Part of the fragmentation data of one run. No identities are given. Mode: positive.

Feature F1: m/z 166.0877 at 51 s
103.0528 / 9;
120.0807 / 83;
121.0803 / 13;
125.9817 / 5;
139.9838 / 4;
141.9847 / 3;
143.9960 / 7;
148.0751 / 4;
149.0591 / 10;
166.0857 / 100

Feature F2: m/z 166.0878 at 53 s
84.9586 / 5;
91.0530 / 3;
103.0521 / 4;
106.0219 / 3;
107.0469 / 4;
120.0803 / 77;
121.0818 / 12;
131.0471 / 9;
149.0641 / 6;
166.0869 / 100

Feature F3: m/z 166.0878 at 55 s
91.0559 / 4;
107.0477 / 5;
120.0805 / 76;
121.0839 / 6;
131.0501 / 5;
149.0626 / 6;
166.0867 / 100

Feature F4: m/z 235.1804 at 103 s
86.0951 / 9;
235.1821 / 100

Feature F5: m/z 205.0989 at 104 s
159.0864 / 4;
187.0071 / 6;
188.0704 / 100;
189.0741 / 23

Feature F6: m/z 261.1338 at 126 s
165.0557 / 7;
177.0282 / 8;
188.0713 / 6;
200.9885 / 7;
261.1312 / 100

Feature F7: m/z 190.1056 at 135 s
144.0043 / 12;
144.1021 / 89;
164.0783 / 12;
177.0144 / 22;
190.1053 / 100

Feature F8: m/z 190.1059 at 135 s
144.1060 / 100;
145.1073 / 11;
167.9782 / 31;
172.1002 / 4;
190.1051 / 83

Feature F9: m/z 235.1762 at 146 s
86.0960 / 100;
87.0985 / 4

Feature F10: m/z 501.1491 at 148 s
169.0911 / 44;
185.0837 / 76;
187.0912 / 100;
207.0741 / 63;
302.9236 / 39;
364.9313 / 45;
397.9438 / 44;
425.2673 / 45;
447.8774 / 83;
471.1225 / 43;
483.9742 / 55;
498.0083 / 35

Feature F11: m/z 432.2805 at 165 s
89.0564 / 5;
133.0863 / 20;
177.1110 / 9;
221.1367 / 6;
256.1660 / 3;
265.1757 / 5;
328.2019 / 6;
371.2250 / 4;
372.9044 / 3;
415.2546 / 100;
416.2589 / 33;
432.2839 / 69

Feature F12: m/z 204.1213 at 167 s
84.9565 / 11;
124.0872 / 13;
158.0409 / 5;
158.1173 / 100;
158.1552 / 10;
165.0923 / 12;
173.0551 / 10;
176.0235 / 14;
182.9788 / 17;
186.1163 / 37

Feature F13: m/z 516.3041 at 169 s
99.0420 / 18;
111.0477 / 16;
125.0636 / 10;
133.0878 / 12;
151.0947 / 13;
155.0721 / 8;
175.1027 / 14;
177.1048 / 7;
196.8686 / 12;
243.1239 / 10;
262.1335 / 6;
269.1463 / 10;
271.0771 / 21;
285.0788 / 10;
305.1620 / 12;
327.1940 / 7;
358.1385 / 11;
392.0289 / 10;
411.1335 / 6;
455.2499 / 8;
499.2810 / 100;
500.2864 / 14;
503.9095 / 4

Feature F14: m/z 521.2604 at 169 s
89.0622 / 4;
133.0812 / 5;
177.1116 / 3;
224.9674 / 1;
229.9244 / 2;
255.0455 / 2;
265.1675 / 3;
271.0779 / 7;
272.1008 / 3;
281.1385 / 2;
317.9420 / 2;
321.9412 / 1;
330.9717 / 2;
339.9387 / 2;
357.1596 / 3;
415.2556 / 3;
459.2784 / 2;
460.9795 / 2;
477.2389 / 1;
480.4922 / 2;
503.2645 / 2;
503.3082 / 8;
504.3155 / 8;
505.3833 / 2;
518.3193 / 2;
519.1517 / 2;
519.1796 / 2;
521.2589 / 100

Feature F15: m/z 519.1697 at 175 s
89.0609 / 4;
133.0852 / 6;
134.0916 / 5;
159.1001 / 5;
173.0807 / 5;
177.0606 / 4;
177.1093 / 10;
206.0562 / 5;
227.0537 / 4;
271.0811 / 100;
272.0804 / 18;
325.1507 / 6;
348.9741 / 7;
365.0146 / 4;
371.2327 / 5;
397.2347 / 6;
413.0487 / 5;
499.0017 / 4;
499.2648 / 5;
500.2658 / 3;
503.3045 / 32;
504.3119 / 13;
517.1530 / 3

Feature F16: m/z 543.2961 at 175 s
126.0579 / 12;
133.0863 / 11;
155.0644 / 11;
155.8723 / 3;
177.1134 / 19;
181.0480 / 9;
212.9108 / 12;
217.1057 / 10;
220.1004 / 12;
239.1479 / 8;
282.0352 / 9;
294.1795 / 15;
301.0699 / 13;
305.1556 / 7;
306.1725 / 8;
320.9237 / 12;
331.1743 / 7;
345.0734 / 16;
359.1071 / 11;
433.1135 / 9;
524.2863 / 11;
541.2569 / 17;
543.2955 / 100

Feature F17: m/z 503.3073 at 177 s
87.0421 / 4;
89.0584 / 10;
91.0738 / 6;
129.1015 / 7;
133.0845 / 51;
134.0876 / 7;
177.1108 / 46;
178.1129 / 5;
219.1169 / 8;
222.1444 / 5;
239.1495 / 9;
265.1510 / 4;
266.1637 / 5;
268.9726 / 5;
283.1512 / 6;
283.1772 / 7;
290.8528 / 6;
319.0609 / 6;
340.1952 / 5;
353.2234 / 24;
359.2604 / 6;
371.2305 / 18;
397.2435 / 8;
398.2495 / 5;
454.2248 / 6;
464.3080 / 4;
466.9048 / 4;
503.3066 / 100

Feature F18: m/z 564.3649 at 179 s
87.0429 / 26;
131.0663 / 14;
133.0833 / 100;
134.0893 / 40;
137.0589 / 22;
175.0939 / 22;
176.1022 / 23;
177.1087 / 41;
181.0445 / 20;
195.0060 / 28;
221.1376 / 28;
283.1699 / 23;
294.1199 / 20;
353.2044 / 20;
395.8368 / 13;
398.9018 / 18;
424.8167 / 9;
459.2694 / 21;
503.3159 / 18;
547.3262 / 98;
548.3331 / 67;
549.3373 / 18;
558.4811 / 11;
561.1099 / 8;
562.2458 / 10

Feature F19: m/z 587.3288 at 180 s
89.0600 / 6;
99.0464 / 8;
131.0700 / 10;
133.0914 / 5;
155.0813 / 9;
157.0805 / 9;
173.0856 / 12;
175.0945 / 5;
177.1212 / 10;
199.0964 / 6;
221.1392 / 8;
233.0922 / 4;
239.1486 / 6;
243.1277 / 8;
265.1635 / 7;
283.1806 / 7;
306.1591 / 8;
307.1615 / 11;
349.1852 / 3;
371.1049 / 5;
411.2516 / 4;
431.1193 / 5;
499.2817 / 7;
543.2906 / 3;
585.2764 / 13;
587.3272 / 100

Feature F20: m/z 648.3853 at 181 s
87.0426 / 18;
112.0445 / 14;
133.0847 / 29;
153.0600 / 15;
155.0724 / 11;
199.0930 / 9;
205.0428 / 9;
257.1436 / 12;
260.0983 / 16;
265.1667 / 12;
273.9651 / 8;
284.9039 / 17;
285.1824 / 12;
296.0369 / 10;
305.0401 / 15;
327.2114 / 9;
376.1789 / 13;
416.1340 / 14;
463.2563 / 18;
465.1613 / 19;
497.0533 / 13;
544.0958 / 12;
551.1404 / 13;
563.0196 / 15;
624.8860 / 10;
631.3429 / 54;
632.3527 / 41;
648.3834 / 100

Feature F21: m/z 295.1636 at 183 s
89.0573 / 85;
121.0986 / 30;
139.0489 / 100;
183.1009 / 23;
189.0500 / 33;
220.0278 / 25;
251.0264 / 30;
253.1171 / 20;
272.0005 / 20;
283.1760 / 19

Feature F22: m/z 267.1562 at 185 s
97.9636 / 8;
169.0874 / 5;
179.1052 / 7;
187.0733 / 5;
189.0883 / 6;
209.0342 / 6;
213.0097 / 4;
221.1231 / 5;
231.0970 / 3;
236.0836 / 3;
249.1123 / 15;
249.1506 / 6;
250.1057 / 4;
252.7371 / 1;
267.1594 / 100

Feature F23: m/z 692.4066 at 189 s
95.0475 / 8;
111.0426 / 4;
133.0849 / 10;
134.0874 / 5;
155.0639 / 7;
173.0729 / 7;
175.1001 / 5;
177.1091 / 29;
195.1243 / 4;
199.1032 / 4;
247.9301 / 5;
265.1660 / 4;
287.1465 / 12;
303.1358 / 4;
325.1747 / 4;
327.2000 / 4;
329.1018 / 4;
349.1802 / 8;
375.1951 / 5;
397.0964 / 4;
457.9538 / 6;
547.2345 / 5;
590.0795 / 4;
622.0411 / 6;
675.3759 / 36;
676.3796 / 9;
677.3708 / 7;
692.4030 / 100

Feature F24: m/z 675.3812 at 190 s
100.0481 / 20;
155.1020 / 6;
177.1156 / 17;
243.1216 / 18;
283.1691 / 16;
285.1236 / 11;
287.1429 / 12;
305.0356 / 14;
361.1817 / 14;
394.2328 / 14;
437.0662 / 11;
437.2272 / 11;
437.4532 / 26;
502.0906 / 11;
543.2955 / 12;
547.2086 / 27;
552.2200 / 20;
568.2073 / 10;
591.1577 / 13;
591.9101 / 8;
631.3157 / 4;
672.3600 / 8;
673.3483 / 10;
675.3902 / 100

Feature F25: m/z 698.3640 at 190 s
237.0058 / 4;
270.9438 / 5;
359.1318 / 2;
360.9835 / 4;
381.1078 / 6;
393.1754 / 6;
503.1405 / 4;
537.7081 / 2;
540.0020 / 5;
622.0439 / 6;
626.8521 / 2;
627.8743 / 2;
693.0994 / 2;
696.7328 / 4;
698.3710 / 100

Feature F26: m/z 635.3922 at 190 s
89.0570 / 19;
131.0705 / 7;
133.0867 / 54;
134.0866 / 6;
177.1124 / 37;
219.1221 / 17;
221.1425 / 22;
254.9015 / 6;
263.1423 / 8;
265.1439 / 10;
265.1692 / 7;
283.1654 / 7;
289.9865 / 8;
309.1906 / 21;
327.2043 / 18;
353.2189 / 17;
376.1660 / 6;
412.1310 / 6;
415.2781 / 6;
419.0252 / 7;
441.3028 / 6;
452.8337 / 8;
485.3050 / 12;
503.3102 / 12;
547.3425 / 11;
573.3520 / 8;
591.3203 / 7;
635.3862 / 100

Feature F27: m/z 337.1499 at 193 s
89.0609 / 17;
117.0879 / 52;
129.0529 / 10;
133.0808 / 10;
135.1002 / 79;
136.1005 / 7;
139.0011 / 6;
157.0506 / 100;
158.0573 / 10;
173.0402 / 13;
174.9862 / 9;
175.0613 / 8;
183.0294 / 9;
185.0442 / 25;
185.0836 / 11;
203.0484 / 6;
229.0725 / 48;
245.1006 / 22;
247.0831 / 27;
248.0788 / 9;
263.1185 / 27;
264.1169 / 13;
265.1438 / 6;
291.1137 / 17;
291.1416 / 62;
292.1357 / 8;
293.1391 / 6;
303.0667 / 10

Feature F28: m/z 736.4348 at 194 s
129.0545 / 9;
133.0920 / 22;
133.1349 / 7;
153.0549 / 9;
155.0720 / 10;
177.1055 / 9;
178.1180 / 7;
201.1189 / 10;
203.1192 / 6;
213.1076 / 7;
221.1310 / 12;
240.1541 / 9;
331.1741 / 10;
335.1895 / 9;
437.2361 / 10;
450.5142 / 10;
491.3638 / 9;
499.2595 / 6;
503.0478 / 9;
511.1998 / 5;
527.1314 / 12;
558.6551 / 6;
675.8098 / 7;
676.3825 / 6;
719.4055 / 9;
720.4245 / 16;
721.4203 / 5;
736.4338 / 100

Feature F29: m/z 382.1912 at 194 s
89.0588 / 63;
99.0427 / 46;
155.0683 / 14;
177.0702 / 47;
195.1198 / 30;
208.1179 / 60;
217.1104 / 58;
228.0621 / 45;
229.0553 / 37;
241.1315 / 73;
249.1442 / 68;
259.1099 / 30;
261.1306 / 41;
277.0507 / 15;
296.1462 / 54;
306.1586 / 44;
331.1747 / 69;
331.2198 / 26;
333.1100 / 100;
333.3493 / 25;
347.1638 / 47;
351.2019 / 53;
359.0670 / 36;
363.1338 / 31

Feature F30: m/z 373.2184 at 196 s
111.1125 / 26;
123.0762 / 27;
131.0770 / 43;
133.0910 / 61;
175.1475 / 47;
177.1129 / 95;
181.0469 / 26;
193.1452 / 38;
193.1654 / 30;
197.1331 / 20;
211.1723 / 100;
212.8287 / 8;
221.1328 / 36;
227.0610 / 22;
227.9382 / 23;
233.1526 / 11;
243.1187 / 34;
245.0746 / 31;
264.1502 / 19;
268.9246 / 36;
269.9397 / 38;
272.1595 / 22;
277.1638 / 16;
283.1745 / 24;
303.1392 / 28;
305.1631 / 32;
354.1749 / 40;
363.2219 / 44

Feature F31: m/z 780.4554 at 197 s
87.0396 / 6;
133.0181 / 5;
133.0868 / 7;
135.0903 / 5;
139.0786 / 6;
171.0997 / 5;
173.0810 / 9;
175.1010 / 4;
199.1063 / 5;
200.0983 / 6;
221.1377 / 4;
223.1429 / 7;
243.0941 / 4;
261.1331 / 4;
283.1786 / 6;
310.1920 / 5;
391.1890 / 8;
449.9514 / 4;
491.1321 / 5;
572.8190 / 4;
596.9290 / 4;
631.3795 / 4;
651.2062 / 4;
736.0318 / 4;
761.8807 / 4;
763.4174 / 14;
764.4203 / 8;
780.4617 / 100

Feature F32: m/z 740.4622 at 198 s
113.0645 / 12;
131.0680 / 8;
133.0840 / 22;
134.0893 / 8;
155.0737 / 10;
177.1167 / 11;
179.0753 / 11;
179.1198 / 9;
186.0859 / 9;
307.1382 / 5;
341.0357 / 5;
360.1818 / 6;
389.0786 / 7;
403.1025 / 7;
406.7651 / 6;
433.2304 / 7;
475.2081 / 7;
486.1911 / 9;
497.1705 / 6;
518.7958 / 6;
534.2317 / 6;
592.9737 / 7;
595.0267 / 6;
723.4367 / 15;
724.4374 / 15;
737.4277 / 12;
738.4489 / 6;
740.4700 / 100

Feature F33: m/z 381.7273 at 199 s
83.0444 / 10;
89.0583 / 100;
107.0754 / 17;
111.0431 / 10;
117.0923 / 13;
119.0066 / 11;
133.0858 / 93;
134.0932 / 12;
177.1131 / 37;
188.1011 / 12;
196.9785 / 8;
200.0984 / 8;
204.0768 / 11;
217.1065 / 8;
254.1422 / 18;
259.0577 / 16;
262.1379 / 8;
263.1053 / 10;
265.1668 / 18;
283.1725 / 28;
284.0738 / 8;
301.9986 / 21;
313.2173 / 8;
324.0399 / 10;
327.2010 / 9;
365.0271 / 8;
373.2094 / 12;
373.7077 / 12

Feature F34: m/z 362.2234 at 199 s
86.0643 / 12;
89.0583 / 100;
90.0596 / 16;
133.0849 / 75;
135.0819 / 8;
177.1135 / 67;
178.1152 / 9;
192.9043 / 9;
221.1399 / 18;
239.1513 / 18;
291.1852 / 11;
329.1106 / 10;
344.1911 / 7;
353.2005 / 9

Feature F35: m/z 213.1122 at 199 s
125.9850 / 4;
162.0060 / 12;
167.0210 / 11;
213.1123 / 100

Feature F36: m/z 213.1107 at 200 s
102.9716 / 10;
115.0846 / 9;
116.0664 / 5;
125.9838 / 11;
143.9980 / 10;
185.0226 / 12;
213.1133 / 100

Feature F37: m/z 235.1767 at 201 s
86.0963 / 34;
117.9956 / 8;
152.9297 / 3;
161.0318 / 7;
235.1805 / 100

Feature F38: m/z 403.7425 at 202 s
89.0579 / 15;
131.0756 / 11;
133.0853 / 100;
155.0684 / 6;
175.0964 / 8;
177.1104 / 45;
178.1143 / 6;
183.0939 / 9;
217.1039 / 7;
221.1393 / 20;
241.1109 / 6;
251.0759 / 6;
260.1514 / 8;
261.1317 / 8;
265.1698 / 8;
270.0915 / 8;
276.1601 / 11;
276.9388 / 6;
277.0930 / 5;
331.1762 / 5;
338.9463 / 4;
343.1294 / 6;
348.2182 / 8;
349.1745 / 5;
384.7253 / 10;
386.1387 / 9;
393.2199 / 5;
395.2236 / 6

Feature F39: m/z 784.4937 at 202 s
133.0948 / 13;
161.0153 / 15;
167.0411 / 13;
168.0404 / 11;
177.1113 / 42;
178.1211 / 17;
179.1224 / 9;
209.0809 / 17;
222.1418 / 11;
272.0719 / 11;
282.9912 / 8;
337.2003 / 17;
355.1166 / 11;
420.0308 / 10;
420.0627 / 14;
504.0421 / 4;
548.1025 / 8;
572.9029 / 9;
660.9694 / 15;
671.9150 / 5;
685.7509 / 7;
689.8425 / 14;
739.1818 / 10;
767.4626 / 17;
768.4792 / 14;
780.4857 / 7;
782.4368 / 11;
784.4971 / 100

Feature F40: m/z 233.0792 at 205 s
86.0945 / 3;
191.0758 / 1;
228.9606 / 1;
233.0791 / 100

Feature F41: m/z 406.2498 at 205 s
88.0462 / 12;
89.0601 / 46;
133.0858 / 100;
163.1145 / 5;
177.1156 / 17;
177.1812 / 5;
219.1230 / 14;
221.1523 / 14;
233.0908 / 17;
239.1456 / 10;
255.0895 / 8;
265.1658 / 14;
272.1018 / 4;
281.0769 / 16;
283.1694 / 21;
326.2707 / 11;
338.1064 / 13;
353.2330 / 22;
362.0092 / 4;
362.3530 / 5;
371.2253 / 9;
373.2362 / 9;
404.2465 / 14

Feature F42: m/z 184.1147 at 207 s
125.0554 / 16;
125.0782 / 11;
127.0910 / 17;
134.0104 / 12;
141.9556 / 22;
154.0916 / 14;
155.0245 / 9;
155.0652 / 14;
156.1389 / 9;
159.9738 / 7;
161.0964 / 40;
162.0964 / 14;
163.1174 / 13;
166.1320 / 10;
167.1058 / 13;
179.1064 / 10;
184.1142 / 100

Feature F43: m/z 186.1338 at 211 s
96.0179 / 8;
127.0905 / 5;
145.1041 / 11;
159.0673 / 11;
163.1160 / 100;
164.1303 / 10;
167.1064 / 7;
181.1309 / 17;
183.0356 / 6;
186.1321 / 51

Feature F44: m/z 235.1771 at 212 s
86.0987 / 18;
87.1024 / 6;
159.1239 / 7;
191.0548 / 2;
209.0702 / 4;
210.9575 / 5;
211.9834 / 5;
212.9447 / 3;
213.0093 / 11;
229.9940 / 4;
232.0787 / 2;
235.1809 / 100

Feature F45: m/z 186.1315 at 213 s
97.9891 / 8;
102.0313 / 9;
135.0871 / 5;
145.0993 / 9;
163.0168 / 12;
163.1142 / 100;
164.1291 / 10;
181.0162 / 7;
181.1204 / 27;
186.1326 / 45

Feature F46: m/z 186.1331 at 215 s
85.0977 / 3;
93.0719 / 10;
107.0503 / 9;
125.0290 / 7;
128.0755 / 8;
145.1083 / 14;
145.9248 / 6;
151.1108 / 8;
163.1135 / 100;
164.1171 / 6;
168.1155 / 9;
181.1254 / 22;
186.1302 / 67

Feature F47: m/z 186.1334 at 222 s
121.0773 / 11;
127.0996 / 21;
140.9954 / 9;
144.9858 / 12;
145.1064 / 9;
154.0117 / 11;
159.0079 / 12;
162.0075 / 10;
163.1121 / 100;
163.9373 / 11;
164.1123 / 10;
165.1229 / 4;
181.0940 / 6;
181.1233 / 29;
181.9508 / 14;
186.1333 / 78

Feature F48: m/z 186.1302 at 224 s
93.0348 / 7;
94.9870 / 6;
121.0651 / 5;
145.0785 / 8;
145.1042 / 24;
163.1155 / 90;
164.1206 / 12;
174.9689 / 5;
180.0167 / 4;
181.1255 / 26;
181.9453 / 5;
182.1312 / 14;
186.1299 / 100

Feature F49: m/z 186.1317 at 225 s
75.0250 / 4;
99.0593 / 4;
100.0630 / 3;
127.0965 / 5;
140.0829 / 7;
163.1147 / 100;
164.1131 / 11;
169.0138 / 3;
181.1259 / 16;
186.1321 / 52

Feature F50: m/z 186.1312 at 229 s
107.0491 / 6;
127.0939 / 19;
136.0822 / 3;
145.1054 / 6;
147.0891 / 8;
163.1142 / 100;
164.1170 / 4;
181.1284 / 23;
181.9447 / 5;
186.1319 / 39

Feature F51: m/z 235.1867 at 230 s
86.0972 / 100;
194.1186 / 24;
207.1483 / 20

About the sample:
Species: Homo sapiens
Mass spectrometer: maXis
Preparation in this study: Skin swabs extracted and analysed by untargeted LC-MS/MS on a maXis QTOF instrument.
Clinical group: psoriasis
Material: skin swab
Data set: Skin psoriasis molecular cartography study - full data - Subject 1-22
